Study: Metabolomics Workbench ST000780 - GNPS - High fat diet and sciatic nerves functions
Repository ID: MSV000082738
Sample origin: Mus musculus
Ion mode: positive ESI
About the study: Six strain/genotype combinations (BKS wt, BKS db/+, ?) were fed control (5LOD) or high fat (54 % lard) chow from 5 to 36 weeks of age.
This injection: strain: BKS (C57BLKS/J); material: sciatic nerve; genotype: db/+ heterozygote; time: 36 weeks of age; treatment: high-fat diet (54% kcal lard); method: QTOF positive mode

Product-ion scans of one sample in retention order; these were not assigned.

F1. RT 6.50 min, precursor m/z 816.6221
184.0723	153
389.3048	26
631.5655	708
675.5349	362
758.5698	999

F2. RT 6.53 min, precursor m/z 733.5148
124.9993	32
184.0732	999
185.0762	240
731.2008	43

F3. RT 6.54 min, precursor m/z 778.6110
184.0727	621
262.2522	155
280.2684	28
504.3458	28
580.5448	74
593.5412	45
598.5547	271
605.5499	147
606.5513	42
616.5719	48
637.5167	999
720.5507	893
760.6094	568
776.0414	36

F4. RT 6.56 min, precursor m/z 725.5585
335.2563	150
336.2604	109
337.2733	648
338.2766	657
339.2887	783
340.2923	808
386.2449	400
387.2483	388
388.2608	333
389.2625	336
461.2871	71
462.2957	73
584.5106	999
707.5182	96

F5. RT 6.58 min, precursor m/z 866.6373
184.0734	113
626.5217	51
681.5804	686
725.5533	65
767.5435	66
808.5847	999

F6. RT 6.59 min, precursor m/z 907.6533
264.2680	50
603.5352	102
604.5356	349
629.6045	193
630.6184	319
647.6140	224
648.6258	925
808.5812	228
809.6645	999
810.6804	672
823.5594	107
827.6801	248
889.6029	119
890.6370	587

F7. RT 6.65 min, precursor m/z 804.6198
184.0726	171
605.5464	32
619.5605	185
746.5663	999

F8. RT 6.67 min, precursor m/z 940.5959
184.0726	110
628.6010	24
646.6149	31
746.5687	999
808.6661	162
826.6766	70
906.6332	95
940.5959	277

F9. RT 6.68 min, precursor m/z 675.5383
285.2424	999
286.2465	794
311.2581	538
312.2608	559
364.2606	258
365.2640	253
390.2765	478
391.2792	565
408.2514	69
409.2529	61
435.2705	44
533.4937	90
534.4949	889
657.5043	101

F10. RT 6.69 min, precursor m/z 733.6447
124.9999	37
184.0735	999
185.0765	409
186.0779	167
715.6005	61
731.2574	38

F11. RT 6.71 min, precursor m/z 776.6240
184.0727	298
339.2889	58
340.2932	62
341.2952	38
385.2724	168
386.2757	339
387.2785	219
390.2755	95
391.2785	148
392.2802	76
591.5684	168
634.5276	26
635.5294	184
718.5718	999

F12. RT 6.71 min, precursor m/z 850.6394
184.0710	147
792.5871	999
850.6340	362

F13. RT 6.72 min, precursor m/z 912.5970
184.0730	130
718.5722	999
832.6588	260
912.6034	241

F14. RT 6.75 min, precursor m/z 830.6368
184.0740	290
185.0753	23
381.3319	21
466.3423	20
645.5815	999
650.6339	71
650.6602	51
668.6393	24
772.5790	105
772.6010	47
812.6821	100

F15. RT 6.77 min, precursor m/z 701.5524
311.2586	999
312.2626	901
313.2757	71
314.2763	56
339.2895	69
340.2932	73
388.2605	39
390.2771	508
391.2809	509
434.2655	54
435.2698	72
559.5098	49
560.5121	632
683.5216	70

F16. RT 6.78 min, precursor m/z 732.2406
125.0003	27
184.0735	999
185.0761	96
590.5228	35
591.5261	95
714.5995	32

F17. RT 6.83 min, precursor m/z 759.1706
124.9993	25
184.0730	999
185.0758	113
264.2685	87
282.2792	35
339.2911	30
340.2919	29
530.5225	35
532.5414	21
548.5411	50
734.5716	36
735.5735	40
756.5455	50
757.5455	21

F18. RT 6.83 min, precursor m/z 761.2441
86.0980	46
125.0003	99
184.0733	999
184.9630	44
185.0758	183
496.3388	27
758.1437	26
759.1442	63

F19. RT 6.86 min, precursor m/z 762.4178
86.0979	31
125.0002	70
184.0733	999
185.0761	516
186.0779	265
760.1469	108

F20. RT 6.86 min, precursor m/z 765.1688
125.0004	40
127.0054	30
184.0734	999
185.0761	489
186.0774	504
187.0813	147
188.0802	31
390.2748	31
585.5716	46
748.6167	34
750.5289	30
751.5574	68
761.5792	84
762.5864	161

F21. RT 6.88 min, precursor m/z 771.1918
184.0735	654
262.2534	159
572.5403	203
573.5391	133
590.5495	211
591.5523	155
629.5388	119
752.5996	431
753.6035	417
760.5851	493
761.5887	697
762.5862	999
763.5925	607
764.5956	191

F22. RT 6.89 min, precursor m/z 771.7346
184.0733	428
262.2531	112
263.2562	87
572.5385	51
573.5394	314
590.5471	58
591.5535	369
599.4991	63
630.5437	133
723.4895	89
753.6050	999
760.5825	490
761.5902	81
763.5930	61

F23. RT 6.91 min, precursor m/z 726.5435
265.2526	50
290.2839	55
303.2676	36
308.2943	49
337.2734	478
339.2881	999
388.2599	859
390.2763	277
460.2812	42
462.2971	203
585.5212	706
708.5302	98
724.2107	42
726.5375	605

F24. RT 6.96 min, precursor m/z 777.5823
184.0738	31
292.3007	24
387.2896	824
388.2931	999
389.2680	38
389.3055	105
390.2776	507
391.2806	335
510.2992	52
511.3009	79
635.5402	51
636.5428	668
759.5552	63
775.0595	24

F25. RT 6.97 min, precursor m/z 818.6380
184.0736	156
633.5811	951
677.5486	106
760.5847	999

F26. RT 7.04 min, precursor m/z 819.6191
184.0733	143
185.0772	21
633.5798	105
634.5850	999
677.5475	35
678.5527	506
760.5811	85
761.5881	943

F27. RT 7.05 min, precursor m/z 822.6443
184.0717	26
262.2534	45
264.2687	76
339.2885	37
480.3041	36
612.5738	32
624.5712	293
626.5846	37
642.5814	377
660.5895	35
681.5708	66
764.6058	21
804.6328	999
822.6345	586

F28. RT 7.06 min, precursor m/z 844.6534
184.0733	75
604.5386	21
659.5963	999
786.5997	574

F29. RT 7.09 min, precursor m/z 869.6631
184.0737	126
684.5965	114
810.5978	101
811.6014	999
869.6544	245

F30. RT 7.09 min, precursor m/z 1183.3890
289.1509	114
760.5817	144
786.5938	220
937.1138	116
1050.1876	104
1087.3374	109
1087.6738	81
1120.3616	326
1120.6965	317
1139.7021	82
1173.7548	82
1177.7039	107
1178.0496	90
1183.3879	999

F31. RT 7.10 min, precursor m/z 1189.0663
289.1503	100
937.1064	92
1050.1924	94
1087.3361	90
1087.6711	109
1120.3584	361
1120.6932	407
1123.7244	87
1173.2595	133
1177.7102	111
1178.0457	94
1183.3862	951
1183.7192	999
1184.0515	102

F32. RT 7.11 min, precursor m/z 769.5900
341.3055	92
342.3088	86
627.5340	136
628.5353	999

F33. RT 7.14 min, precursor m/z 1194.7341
289.1507	94
937.1088	86
1050.1895	86
1087.6726	87
1120.3599	383
1120.6957	377
1173.2614	114
1177.7141	118
1178.0464	106
1183.3870	999
1183.7213	896
1184.0565	87
1189.0634	107
1189.3965	94

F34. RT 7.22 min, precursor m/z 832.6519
184.0722	146
774.5980	999
832.6520	243

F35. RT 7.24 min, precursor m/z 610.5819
252.2684	90
264.2687	368
311.2598	73
312.2627	138
313.2652	86
337.2745	67
338.2767	139
339.2803	124
562.5579	85
574.5542	273
575.4942	494
592.5655	999
593.5058	109
610.5759	855

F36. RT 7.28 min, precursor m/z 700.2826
125.1376	105
309.2409	275
311.2538	658
313.2727	609
337.2720	57
339.2863	58
388.2627	62
390.2926	494
392.2999	186
559.5031	999

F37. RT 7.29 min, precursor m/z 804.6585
184.0732	154
746.6049	999
804.6565	189

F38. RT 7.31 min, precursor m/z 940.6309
184.0732	107
746.6039	999
940.6292	216

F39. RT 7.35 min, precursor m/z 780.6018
264.2676	47
389.3039	492
390.3073	933
391.2847	310
391.3101	546
392.2832	176
513.3174	64
514.3217	50
600.5699	205
618.5815	62
637.5536	66
638.5541	86
639.5632	999
762.5745	46

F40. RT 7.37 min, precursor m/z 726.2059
147.1190	40
279.1069	27
335.2567	83
337.2770	135
339.2901	999
363.3049	52
388.2394	54
388.2614	282
390.2758	54
392.2895	54
392.3088	32
462.2916	62
585.5213	483
683.4786	31

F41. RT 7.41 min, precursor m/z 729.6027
292.2997	77
293.3028	70
305.2839	67
306.2871	65
339.2880	999
340.2917	977
390.2752	858
391.2792	886
462.2971	140
463.3010	171
587.5380	118
588.5398	843
711.5489	158
727.2213	62

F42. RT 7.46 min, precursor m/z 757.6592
264.2687	219
265.2721	164
282.2791	26
547.5638	25
558.5583	29
559.5630	151
561.5773	29
576.5703	90
577.5735	484
595.5831	74
739.6255	999

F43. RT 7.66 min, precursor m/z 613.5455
312.2631	46
313.2718	131
314.2750	175
315.2815	233
316.2813	104
337.2771	47
338.2745	185
339.2821	240
340.2843	164
341.2977	44
576.5071	83
577.5050	57
578.5114	999
613.5504	530

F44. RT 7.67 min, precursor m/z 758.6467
184.0726	132
266.2839	28
284.2941	66
302.3052	23
312.3268	36
560.5713	33
578.5846	678
596.5956	999
740.6342	30
758.6380	660

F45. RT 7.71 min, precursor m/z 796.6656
250.2518	42
252.2681	20
264.2680	226
282.2778	32
586.5869	28
598.5894	168
600.6049	33
616.5990	516
634.6111	73
655.5627	82
778.6504	999
796.6603	345

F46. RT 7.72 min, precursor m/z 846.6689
184.0732	127
649.6279	42
661.6098	357
667.6396	99
788.6129	999
829.6931	93

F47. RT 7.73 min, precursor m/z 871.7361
184.0726	167
686.6132	51
813.6816	999
871.7310	141

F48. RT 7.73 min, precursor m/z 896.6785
184.0727	88
425.3950	52
711.6240	737
778.6349	21
779.6471	32
779.6749	21
797.6686	52
836.5301	36
838.6293	999

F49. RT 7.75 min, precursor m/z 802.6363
184.0730	182
264.2685	107
265.2716	104
339.2889	101
341.3042	102
603.5877	121
604.5916	336
605.5477	260
621.5980	134
622.6027	400
623.5594	78
640.6171	122
784.6520	999
802.6357	934

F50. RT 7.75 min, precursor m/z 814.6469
86.0974	24
124.9996	53
184.0729	999
185.0758	270
796.6591	57
812.0570	96

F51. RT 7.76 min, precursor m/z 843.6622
264.2683	87
616.6001	59
628.6000	276
630.6162	36
646.6111	380
664.6205	60
808.6612	999
826.6719	372
843.6578	80

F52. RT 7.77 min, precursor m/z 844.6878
264.2685	58
265.2716	32
617.6049	44
628.6008	57
629.6044	259
631.6212	31
646.6106	61
647.6165	328
659.5936	31
665.6243	51
808.6635	26
809.6657	999
827.6763	472

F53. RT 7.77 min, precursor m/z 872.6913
184.0728	133
687.6276	880
814.6314	999

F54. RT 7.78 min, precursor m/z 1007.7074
184.0728	129
813.6812	999
1007.7065	180

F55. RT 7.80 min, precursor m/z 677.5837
59.0622	999
245.2267	63
263.2332	52
264.2427	62
379.2855	444
380.2892	634
381.3103	56
600.5063	447
660.5242	486
660.5656	44

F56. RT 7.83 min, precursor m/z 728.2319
292.3021	45
337.2674	21
339.2905	999
390.2785	429
462.2984	82
587.5126	36
587.5360	270
710.5333	29

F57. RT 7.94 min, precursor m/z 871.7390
184.0729	174
264.2666	45
604.5994	44
612.6037	45
614.6161	37
630.6110	57
766.6527	125
784.6624	67
792.6609	62
795.6756	75
813.6802	999
836.6911	32
854.6969	31
871.7348	679

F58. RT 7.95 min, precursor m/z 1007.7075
184.0732	136
813.6818	999
1007.7097	200

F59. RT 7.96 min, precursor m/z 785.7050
252.2679	29
264.2679	226
265.2715	174
282.2790	40
283.2821	25
575.5938	43
586.5887	47
587.5929	246
589.6083	47
604.6007	152
605.6028	684
623.6155	104
766.6539	25
767.6531	999

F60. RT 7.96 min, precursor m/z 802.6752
184.0731	104
266.2834	25
284.2948	39
356.3516	35
604.5997	69
605.6030	31
622.6099	619
640.6204	999
767.6562	93
784.6584	33
785.6651	62
802.6662	548

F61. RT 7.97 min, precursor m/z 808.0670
184.0735	155
262.2501	309
388.2956	222
392.2933	390
393.2935	200
415.3210	499
416.3234	705
604.6069	143
616.6036	134
622.6041	999
628.5974	653
646.6184	202
666.5841	341
790.6401	257

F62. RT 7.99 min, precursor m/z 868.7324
59.0628	44
184.0733	13
264.2681	39
612.6047	41
630.6161	149
648.6270	23
792.6687	330
810.6785	89
865.9435	12
868.7289	999

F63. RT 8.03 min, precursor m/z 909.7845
262.2533	29
264.2679	86
490.3551	28
491.3591	39
612.6074	98
630.6146	386
648.6232	55
689.6338	56
792.6675	999
810.6766	509
849.6262	50
909.7829	420

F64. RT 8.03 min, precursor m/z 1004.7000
116.9688	21
195.0346	288
264.2724	15
612.6077	38
630.6129	153
648.6418	19
792.6707	362
810.6027	47
810.6795	197
816.6180	17
817.6398	23
818.6699	17
987.7467	22
1004.7089	999

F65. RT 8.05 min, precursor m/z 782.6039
184.0724	12
307.2998	13
364.2589	12
388.2591	61
390.2763	35
391.3200	340
392.2911	146
393.3362	75
395.3503	121
419.3506	26
514.3273	24
641.5837	219
764.6011	24
782.6011	999

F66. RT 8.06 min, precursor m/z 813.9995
86.0976	31
124.9997	70
184.0730	999
264.2660	27
284.2942	30
285.2962	20
615.6193	46
631.6185	23
632.6304	111
633.6332	497
650.6414	122
651.6445	686
795.6750	329
811.0716	61

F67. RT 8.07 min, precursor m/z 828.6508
184.0728	75
262.2526	30
310.3094	24
613.6083	36
630.6150	81
631.6194	122
648.6257	650
666.6363	999
793.6714	312
810.6737	71
811.6809	202

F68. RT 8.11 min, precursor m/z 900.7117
184.0720	104
651.6516	27
715.6578	45
813.7026	25
842.6630	999
900.7172	203

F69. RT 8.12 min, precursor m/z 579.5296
266.2837	582
267.2860	550
284.2945	85
285.2976	67
311.2593	92
312.3247	163
313.2693	43
313.3271	196
559.7950	40
561.5297	110
561.5764	999
562.5579	41
577.7493	55
579.5303	363

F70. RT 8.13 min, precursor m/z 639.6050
263.2361	24
337.2736	247
338.2772	281
339.2892	384
340.2925	434
341.3049	281
342.3081	321
603.5302	29
604.5344	999
622.5466	107

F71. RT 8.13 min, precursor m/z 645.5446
133.1010	11
171.1168	14
175.1474	14
185.1319	15
189.1637	27
203.1788	58
245.2257	18
259.2417	29
269.2258	120
287.2368	306
341.3044	388
361.2723	91
627.5306	95
645.5417	999

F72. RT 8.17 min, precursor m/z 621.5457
262.2532	237
263.2554	224
265.2736	35
337.2722	229
338.2773	73
339.2881	355
340.2923	318
341.3026	275
585.5810	86
586.5262	33
603.5288	209
603.5852	999
604.5357	71
621.5410	549

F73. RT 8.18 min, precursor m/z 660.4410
262.2522	999
263.2556	163
269.2418	124
276.2689	167
280.2641	378
287.2417	128
290.2887	128
295.2446	194
341.2997	232
630.6094	693
642.6010	255
642.6409	191
643.5222	255
643.5651	255

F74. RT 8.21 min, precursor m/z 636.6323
59.0645	49
250.2506	26
252.2686	30
264.2696	411
282.2798	49
337.2711	20
339.2979	31
588.6060	32
600.6066	92
601.5192	47
618.6148	999
619.5623	21
636.6310	571

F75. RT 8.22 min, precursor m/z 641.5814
337.2726	59
338.2781	190
339.2794	199
340.2858	115
341.3006	106
342.3078	197
343.3131	244
344.3145	108
604.5417	29
605.5404	76
606.5428	999
623.6143	33
624.5567	73
641.5727	614

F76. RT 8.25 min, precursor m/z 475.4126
107.0488	608
121.0654	108
149.0608	999
163.1131	176
167.0709	317
205.1223	94
419.3574	800
475.4081	615

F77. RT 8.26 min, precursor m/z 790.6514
125.0003	20
184.0742	999
185.0769	155
186.0780	21
491.3733	408
493.3883	310
601.5180	308
605.5473	124
649.6031	121
773.6277	38
788.1292	43

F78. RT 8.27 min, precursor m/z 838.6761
184.0741	132
618.6188	115
630.6113	176
632.6312	117
633.5789	123
648.6262	152
655.5634	376
655.6136	175
658.6472	840
676.6594	999
779.5593	823
779.6158	323
810.6762	95
820.6953	210

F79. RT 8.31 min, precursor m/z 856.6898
184.0732	117
397.3679	20
423.3817	19
657.6376	25
658.6336	94
659.5939	108
675.6479	30
676.6479	97
677.6099	32
796.5502	96
821.6937	22
838.7006	324
839.7196	26
856.6807	999

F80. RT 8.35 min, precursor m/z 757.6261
184.0728	639
264.2682	198
313.2801	198
339.2891	682
340.2870	272
367.3159	590
368.3233	164
369.3291	170
419.3099	204
420.3137	164
577.5807	272
616.5652	442
617.5701	216
739.6208	999

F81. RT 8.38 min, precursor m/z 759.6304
184.0733	207
339.2892	999
340.2929	907
367.3190	387
368.3235	332
369.3361	135
370.3391	163
392.2914	162
393.2941	134
396.3545	133
420.3224	501
421.3260	545
618.5894	925
741.5958	106

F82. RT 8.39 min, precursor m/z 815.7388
184.0733	634
264.2687	111
265.2719	131
266.2751	69
615.6229	41
616.6274	50
617.6321	99
633.6334	124
634.6385	148
635.6415	305
653.6501	46
795.6866	48
797.6899	999
813.0815	57

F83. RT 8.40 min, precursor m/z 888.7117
184.0732	131
703.6545	103
830.6588	999
888.7059	604

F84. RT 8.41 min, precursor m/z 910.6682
432.3541	46
492.3724	447
552.3942	34
612.4106	21
612.4290	14
850.6430	183
852.7028	11
907.7322	14
910.6627	999

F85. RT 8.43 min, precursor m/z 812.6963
252.2693	68
264.2686	237
282.2797	88
368.3892	55
602.6202	115
614.6178	419
616.6348	131
632.6276	867
650.6396	173
794.6772	999
796.5283	86
796.7477	61
796.9579	59
812.6885	178

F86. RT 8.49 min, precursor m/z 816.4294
86.0985	27
125.0010	67
184.0741	999
185.0768	305
635.6513	26
636.6523	41
653.6621	28
654.6650	58
797.6887	23
798.6921	159
814.0789	85

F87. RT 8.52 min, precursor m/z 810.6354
184.0730	26
264.2682	71
390.2768	18
392.2917	89
419.3512	228
421.3656	54
423.3806	17
493.3868	17
612.6087	39
630.6158	149
648.6251	24
669.6135	111
792.6680	340
810.6347	999

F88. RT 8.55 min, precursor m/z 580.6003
57.0735	15
85.1027	10
95.0887	12
239.2329	14
240.2706	10
267.2664	12
268.3004	447
286.3097	53
312.3262	140
562.5905	500
578.6980	12
580.5975	999

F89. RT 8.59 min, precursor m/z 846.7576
86.0978	24
125.0001	63
184.0734	999
185.0762	512
186.0777	235
582.4404	22
661.6097	94
788.6167	22
843.9694	163

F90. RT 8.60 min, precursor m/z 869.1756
184.0739	999
683.5962	93
684.6011	105
685.5980	96
709.6060	94
807.5824	106
808.5978	98
809.5887	134
833.5960	98
844.6754	732
845.6799	599
866.6554	992
867.6613	700
869.1763	352

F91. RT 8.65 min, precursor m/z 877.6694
184.0735	72
504.3394	29
578.5216	23
683.5925	25
690.6450	40
691.6520	44
692.6478	146
807.5927	28
818.6571	39
819.6648	447
842.7278	29
844.6833	26
866.6636	26
877.6617	999
